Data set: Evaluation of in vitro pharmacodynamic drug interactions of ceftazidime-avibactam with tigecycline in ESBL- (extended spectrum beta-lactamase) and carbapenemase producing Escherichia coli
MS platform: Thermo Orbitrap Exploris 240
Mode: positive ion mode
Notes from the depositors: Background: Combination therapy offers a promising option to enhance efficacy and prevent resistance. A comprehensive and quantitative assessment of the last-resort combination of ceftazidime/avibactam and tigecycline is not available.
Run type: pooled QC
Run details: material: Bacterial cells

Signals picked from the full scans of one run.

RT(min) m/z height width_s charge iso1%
10.21 354.2133 6.6e5 12 - -
10.21 357.2646 6.4e5 7 - -
10.21 83.0602 5.7e5 8 - -
10.22 156.0766 2.6e6 16 1 10
10.22 345.2493 2.2e6 10 1 22
10.22 269.1523 1.9e6 15 - -
10.22 271.1673 1.6e6 14 - -
10.22 561.7980 1.2e6 11 2 65
10.22 513.3135 6.4e5 7 - -
10.24 568.2718 4.4e6 15 - -
10.24 270.1809 2.9e6 13 1 15
10.24 525.3389 2.7e6 25 1 27
10.24 329.1816 6.6e5 16 - -
10.24 450.1867 5.6e5 8 - -
10.25 60.0443 2.8e6 6 - -
10.25 346.0543 1.2e6 6 - -
10.25 608.2666 5.5e5 7 - -
10.27 390.1868 2.1e6 7 1 24
10.27 271.1647 9.7e5 17 1 27
10.27 112.0868 6.5e5 13 - -
10.28 269.1680 2.6e6 13 - -
10.30 166.0861 5.1e6 5 - -
10.30 272.1350 4.1e6 6 1 11
10.30 291.1423 1.6e6 13 1 16
10.30 245.1029 1.6e6 7 - -
10.30 412.1840 8.2e5 11 1 17
10.30 484.2030 6.6e5 8 - -
10.31 270.1576 3.6e6 15 - -
10.31 251.1500 2.8e6 18 - -
10.31 555.2289 1.6e6 6 1 30
10.31 331.1609 8.2e5 10 1 25
10.31 245.1236 8.0e5 9 - -
10.31 537.2657 7.6e5 8 1 43
10.31 67.2906 6.7e5 15 - -
10.31 110.0711 5.8e5 7 - -
10.31 245.1648 5.4e5 8 - -
10.33 120.0805 1.2e6 4 1 14
10.33 568.2597 8.0e5 6 1 24
10.33 245.0596 6.6e5 5 - -
10.33 228.4168 5.9e5 33 - -
